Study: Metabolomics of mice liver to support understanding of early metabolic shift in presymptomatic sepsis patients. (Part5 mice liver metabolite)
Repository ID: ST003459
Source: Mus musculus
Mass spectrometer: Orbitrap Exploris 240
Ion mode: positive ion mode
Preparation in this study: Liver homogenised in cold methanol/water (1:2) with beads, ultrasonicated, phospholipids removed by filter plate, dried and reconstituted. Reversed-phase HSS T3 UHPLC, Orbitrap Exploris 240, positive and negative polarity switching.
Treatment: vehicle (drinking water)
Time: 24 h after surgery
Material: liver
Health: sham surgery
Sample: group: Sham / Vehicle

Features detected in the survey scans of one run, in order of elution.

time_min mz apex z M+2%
9.44 308.279 1.7e5 - -
9.45 371.327 1.2e6 1 -
9.45 697.432 4.5e5 2 -
9.45 393.309 2.2e5 - -
9.45 364.227 2.0e5 - -
9.46 675.419 6.2e5 2 -
9.46 390.358 6.1e5 1 -
9.46 518.324 5.5e5 - -
9.47 653.406 8.2e5 2 -
9.48 592.373 1.4e6 1 -
9.48 631.393 1.1e6 2 -
9.48 601.440 1.8e5 2 -
9.50 609.379 1.4e6 2 -
9.51 587.366 1.9e6 2 -
9.51 258.243 9.8e5 - -
9.53 556.442 1.4e6 1 -
9.53 636.399 1.1e6 1 -
9.53 616.462 3.1e5 - -
9.54 572.436 2.4e5 - -
9.55 425.215 9.6e5 1 -
9.55 107.070 9.3e5 - -
9.55 329.159 8.4e5 - -
9.55 269.209 3.1e5 - -
9.55 264.253 2.8e5 - -
9.55 528.410 2.7e5 - -
9.55 361.222 2.1e5 - -
9.56 484.384 3.8e5 - -
9.56 280.225 2.2e5 - -
9.57 291.253 1.2e6 1 -
9.57 680.425 8.9e5 1 -
9.57 600.468 6.7e5 1 -
9.57 308.280 5.1e5 - -
9.57 352.306 4.4e5 - -
9.57 440.358 4.3e5 - -
9.57 294.920 2.9e5 - -
9.58 494.324 1.7e6 1 -
9.58 396.332 4.7e5 - -
9.58 433.274 4.1e5 - -
9.58 335.279 3.8e5 - -
9.58 579.426 1.9e5 2 -
9.58 408.253 1.8e5 - -
9.59 284.331 6.1e5 - -
9.60 477.301 1.6e6 2 -
9.60 936.568 4.7e5 1 -
9.60 593.442 2.5e5 - -
9.61 285.206 1.7e6 1 -
9.61 455.288 1.0e6 2 -
9.61 892.542 8.4e5 1 20
9.61 330.337 6.9e5 1 -
9.61 724.451 5.4e5 1 -
9.61 341.172 2.9e5 - -
9.61 644.495 2.8e5 - -
9.61 298.274 1.8e5 - -
9.62 433.777 2.4e5 - -
9.62 250.178 2.4e5 - -
9.62 320.243 2.1e5 - -
9.63 848.515 1.1e6 1 16
9.63 768.477 1.8e5 - -
9.65 804.489 1.3e6 1 16
9.65 241.216 1.8e5 - -
9.66 422.311 1.2e6 1 -
9.66 405.285 8.6e5 1 -
9.66 375.290 4.8e5 2 -
9.66 387.274 1.9e5 - -
9.67 760.463 1.4e6 1 19
9.67 557.413 1.8e5 - -
9.68 217.143 1.8e6 1 -
9.68 203.128 1.5e6 1 -
9.68 716.437 1.3e6 1 17
9.68 185.117 9.9e5 - -
9.68 231.159 9.0e5 - -
9.68 397.304 4.4e5 - -
9.68 227.164 2.7e5 - -
9.68 139.112 2.2e5 - -
9.68 325.178 2.1e5 - -
9.68 199.133 1.8e5 - -
9.68 593.944 1.8e5 - -
9.69 672.411 1.1e6 1 -
9.69 318.264 6.0e5 - -
9.69 496.306 2.8e5 1 -
9.69 452.280 1.8e5 - -
9.70 746.617 2.1e5 - -
9.72 628.384 8.3e5 1 -
9.72 584.358 5.7e5 1 -
9.72 177.112 1.7e5 - -
9.73 372.347 3.9e5 - -
9.73 394.329 2.6e5 - -
9.74 444.362 4.3e5 1 -
9.74 540.332 3.7e5 - -
9.78 343.296 1.8e5 - -
9.79 267.194 2.0e5 - -
9.80 406.120 2.1e5 - -
9.81 227.201 2.7e5 - -
9.85 214.217 2.2e5 - -
9.88 503.822 1.3e6 - -
9.88 294.920 9.9e5 - -
9.88 471.796 7.0e5 - -
9.88 470.812 4.9e5 - -
9.88 507.793 2.0e5 - -
9.88 521.773 1.8e5 - -
9.89 494.324 2.2e5 - -
9.90 343.332 6.8e5 1 -
9.94 285.242 3.4e5 - -
9.94 571.429 2.6e5 - -
9.95 329.211 2.1e5 - -
9.96 590.322 5.2e5 1 -
9.97 526.395 2.2e5 - -
9.99 463.131 1.3e6 1 24
9.99 480.157 4.4e5 1 -
9.99 371.101 3.8e5 1 -
9.99 445.120 3.2e5 - -
9.99 297.082 2.9e5 - -
9.99 223.064 1.8e5 - -
10.02 566.322 8.8e5 1 -
10.03 402.358 1.9e6 1 -
10.03 687.244 2.5e5 - -
10.04 272.258 1.3e6 1 -
10.04 353.230 3.4e5 - -
10.04 294.240 3.1e5 - -
10.04 502.293 1.9e5 - -
10.04 367.251 1.7e5 - -
10.06 503.822 1.4e6 - -
10.06 294.920 4.5e5 - -
10.06 507.793 2.8e5 - -
10.11 549.416 2.0e5 - -
10.15 228.232 1.0e6 1 -
10.15 250.214 1.8e5 - -
10.16 485.811 1.8e6 - -
10.16 503.822 1.0e6 - -
10.16 471.796 5.1e5 - -
10.16 294.920 4.3e5 - -
10.16 470.812 3.9e5 - -
10.16 483.816 3.8e5 - -
10.19 299.258 7.4e5 - -
10.19 313.274 5.2e5 - -
10.21 87.083 4.5e5 - -
10.21 87.085 1.9e5 - -
10.22 485.811 9.4e5 - -
10.22 503.822 5.3e5 - -
10.22 471.795 3.1e5 - -
10.22 87.077 2.7e5 - -
10.22 470.812 2.6e5 - -
10.23 294.920 2.7e5 - -
10.24 320.316 1.9e5 - -
10.25 261.242 5.9e5 - -
10.25 326.269 1.8e5 - -
10.26 568.340 8.2e5 1 -
10.27 363.172 7.4e5 1 -
10.27 385.154 4.8e5 - -
10.28 305.269 1.9e5 - -
10.29 283.263 3.7e5 1 -
10.34 544.340 7.8e5 1 -
10.35 370.295 2.7e5 - -
10.39 520.340 1.5e6 1 -
10.39 570.356 4.3e5 1 -
10.44 364.342 4.7e5 1 -
10.44 471.236 3.9e5 1 -
10.44 449.254 2.3e5 - -
10.44 487.210 1.9e5 - -
10.45 485.811 1.7e6 - -
10.45 503.822 8.4e5 - -
10.45 470.812 5.0e5 - -
10.45 294.920 4.9e5 - -
10.45 471.796 4.7e5 - -
10.45 444.299 2.6e5 - -
10.46 371.101 4.3e5 1 -
10.49 485.811 1.4e6 - -
10.49 503.822 6.2e5 - -
10.49 294.920 4.5e5 - -
10.49 471.796 3.7e5 - -
10.50 228.232 4.3e5 - -
10.54 314.268 1.8e5 - -
10.55 644.494 4.1e5 1 -
10.57 488.325 7.2e5 1 -
10.57 600.468 5.4e5 1 -
10.58 408.368 5.6e5 1 -
10.58 515.262 3.1e5 - -
10.58 493.280 2.5e5 - -
10.59 379.238 4.4e5 1 -
10.59 250.086 3.0e5 - -
10.59 362.212 2.2e5 - -
10.62 512.416 5.9e5 1 -
10.64 485.811 1.5e6 - -
10.64 303.253 1.1e6 1 -
10.64 172.133 8.5e5 1 -
10.64 503.822 7.3e5 - -
10.64 194.115 6.8e5 - -
10.64 471.796 4.4e5 - -
10.64 470.812 3.8e5 - -
10.64 294.920 3.1e5 - -
10.64 173.117 2.9e5 - -
10.64 188.128 2.6e5 - -
10.64 341.209 2.0e5 - -
10.65 285.242 7.7e5 1 -
10.69 727.450 2.0e5 2 -
10.70 452.395 6.6e5 1 -
10.70 532.351 6.4e5 1 -
10.70 732.547 2.3e5 1 -
10.71 705.437 3.0e5 2 -
10.72 688.521 3.2e5 1 -
10.72 401.338 1.8e5 - -
10.76 683.424 3.8e5 2 -
10.77 661.411 4.3e5 2 -
10.78 503.822 1.0e6 - -
10.78 470.812 5.5e5 - -
10.78 471.796 5.5e5 - -
10.78 294.920 4.9e5 - -
10.78 570.356 2.1e5 - -
10.80 556.442 5.7e5 1 -
10.81 496.421 6.6e5 1 -
10.81 639.398 5.8e5 2 -
10.82 576.378 3.0e5 - -
10.84 617.385 7.3e5 2 -
10.86 468.389 5.0e5 1 -
10.87 595.372 8.2e5 2 -
10.87 424.363 3.6e5 - -
10.87 336.326 3.3e5 1 -
10.90 368.425 3.3e5 - -
10.91 573.358 9.3e5 2 -
10.92 540.447 3.6e5 1 -
10.93 551.345 9.2e5 2 -
10.93 620.404 2.2e5 - -
10.93 628.463 2.2e5 1 -
10.95 399.358 4.6e5 1 -
10.97 776.573 2.1e5 - -
10.98 529.332 7.7e5 2 -
11.00 732.547 3.2e5 1 -
11.02 507.319 6.7e5 2 -
11.02 688.521 5.0e5 1 -
11.02 255.232 3.9e5 - -
11.02 540.411 2.4e5 1 -
11.02 584.472 2.0e5 - -
11.02 237.221 1.8e5 - -
11.03 253.214 6.8e5 1 -
11.04 952.578 2.0e5 1 -
11.05 644.494 6.5e5 1 -
11.05 485.306 3.3e5 - -
11.06 496.384 2.1e5 - -
11.08 908.551 2.7e5 1 -
11.09 600.468 8.5e5 1 -
11.09 496.340 2.8e5 1 -
11.09 429.240 1.9e5 - -
11.11 413.266 1.1e6 1 -
11.11 556.442 9.5e5 1 -
11.13 864.525 3.5e5 1 -
11.13 312.363 1.8e5 - -
11.14 512.416 1.2e6 1 -
11.15 71.086 2.5e5 - -
11.16 468.389 1.4e6 1 -
11.16 503.822 1.1e6 - -
11.16 471.795 6.0e5 - -
11.16 820.499 4.5e5 1 -
11.16 470.812 4.4e5 - -
11.16 294.920 3.8e5 - -
11.19 292.285 3.3e5 - -
11.19 659.287 3.0e5 - -
11.19 637.305 2.6e5 1 -
11.19 584.437 2.5e5 1 -
11.19 297.240 2.0e5 - -
11.20 654.332 1.7e6 1 9
11.20 424.363 1.4e6 1 6
11.21 380.337 9.6e5 1 -
11.21 363.311 5.7e5 1 -
11.21 776.473 4.4e5 1 -
11.22 319.284 8.7e5 1 -
11.22 336.311 7.0e5 1 -
11.25 732.447 4.0e5 1 -
11.27 269.248 3.6e5 - -
11.30 688.421 3.0e5 1 -
11.31 661.311 2.9e5 - -
11.31 280.263 2.3e5 - -
11.32 644.395 2.4e5 1 -
11.33 349.238 1.8e5 - -
11.34 600.368 1.8e5 - -
11.35 683.293 6.7e5 - -
11.36 87.083 4.2e5 - -
11.36 289.274 2.1e5 - -
11.39 485.811 1.5e6 - -
11.39 503.822 8.2e5 - -
11.39 294.920 5.5e5 - -
11.39 471.796 4.1e5 - -
11.39 470.812 3.6e5 - -
11.39 483.816 2.6e5 - -
11.41 677.335 1.5e6 - -
11.41 660.308 8.9e5 - -
11.41 746.562 3.2e5 1 -
11.43 702.536 4.8e5 1 -
11.46 698.264 9.6e5 1 -
11.46 678.338 4.8e5 - -
11.47 658.510 6.3e5 1 -
11.50 614.484 7.7e5 1 9
11.50 553.408 5.6e5 - -
11.50 548.452 2.2e5 - -
11.53 503.822 1.7e6 - -
11.53 471.795 9.7e5 - -
11.53 294.920 7.6e5 - -
11.53 507.793 2.6e5 - -
11.53 502.839 1.9e5 - -
11.55 570.458 9.3e5 1 -
11.55 734.569 2.6e5 - -
11.58 526.431 9.7e5 1 -
11.59 522.355 3.5e5 1 -
11.61 482.405 8.4e5 1 -
11.65 485.811 1.1e6 - -
11.65 503.821 5.7e5 - -
11.65 470.812 3.4e5 - -
11.65 394.353 3.1e5 1 -
11.65 371.363 3.0e5 - -
11.65 471.796 2.9e5 - -
11.65 272.258 1.8e5 - -
11.66 438.379 6.4e5 - -
11.66 255.232 4.7e5 1 -
11.68 315.253 5.1e5 1 -
11.70 393.298 2.4e5 - -
11.70 746.562 2.3e5 1 -
11.72 371.316 1.2e6 1 -
11.73 427.378 2.3e5 - -
11.73 340.358 1.8e5 - -
11.74 702.536 3.5e5 - -
11.76 554.176 6.6e5 1 32
11.76 371.101 3.5e5 1 -
11.77 658.510 5.3e5 1 -
11.78 485.811 1.1e6 1 -
11.78 503.822 7.1e5 - -
11.78 470.812 2.8e5 - -
11.78 471.795 2.6e5 - -
11.78 483.816 2.0e5 - -
11.82 614.484 6.4e5 1 -
11.82 369.384 2.0e5 - -
11.83 430.389 7.3e5 1 -
11.86 570.458 7.9e5 1 -
11.91 526.431 8.3e5 1 -
11.91 377.229 2.3e5 - -
11.93 482.405 7.3e5 - -
11.98 642.479 2.2e5 - -
11.99 300.290 4.1e5 1 -
12.00 598.452 3.0e5 1 -
12.00 388.394 2.5e5 1 -
12.01 533.280 2.1e5 - -
12.07 554.428 3.2e5 1 -
12.14 510.400 2.8e5 1 -
12.18 278.245 8.0e5 1 -
12.18 87.077 2.9e5 - -
12.18 658.510 1.9e5 - -
12.19 485.811 1.8e6 - -
12.19 294.920 1.1e6 - -
12.19 503.822 9.8e5 - -
12.19 471.795 4.9e5 - -
12.19 470.812 4.7e5 - -
12.21 466.374 2.0e5 - -
12.24 614.484 2.3e5 - -
12.26 503.822 1.0e6 - -
12.26 471.795 5.6e5 - -
12.26 294.920 4.9e5 - -
12.26 470.812 4.9e5 - -
12.26 521.772 2.7e5 - -
12.26 507.793 2.5e5 - -
12.27 570.457 2.9e5 1 -
12.27 297.279 1.8e5 - -
12.30 526.431 2.6e5 1 -
12.32 642.479 1.8e5 1 -
12.37 482.405 2.8e5 1 -
12.39 479.371 3.3e5 1 -
12.39 598.453 2.2e5 1 -
12.40 353.266 1.4e6 1 -
12.40 439.379 2.3e5 - -
12.40 385.379 1.9e5 - -
12.41 331.284 5.8e5 1 -
12.41 313.274 5.5e5 1 -
12.41 289.274 3.1e5 - -
12.41 438.379 2.6e5 - -
12.43 394.353 2.2e5 - -
12.45 485.811 1.0e6 - -
12.45 503.822 5.6e5 - -
12.45 294.920 3.1e5 - -
12.45 471.796 2.5e5 - -
12.45 470.812 2.5e5 - -
12.45 483.816 2.1e5 - -
12.46 554.429 2.2e5 1 -
12.46 427.303 1.9e5 - -
12.47 333.300 2.4e5 - -
12.47 350.327 1.8e5 - -
12.48 348.275 2.5e5 - -
12.52 510.400 2.0e5 - -
12.56 87.083 4.2e5 - -
12.66 672.525 2.3e5 1 -
12.72 628.499 3.1e5 - -
12.78 584.473 4.0e5 - -
12.82 540.447 4.5e5 1 -
12.86 496.421 5.0e5 1 -
12.91 452.395 3.5e5 1 -
12.92 282.279 1.2e6 1 -
12.93 304.261 2.5e5 - -
13.00 239.237 5.4e5 1 -
13.01 683.543 1.0e6 1 12
13.01 362.327 8.7e5 1 -
13.01 374.307 4.0e5 - -
13.01 379.263 2.0e5 - -
13.01 388.323 1.9e5 - -
13.06 584.473 2.3e5 - -
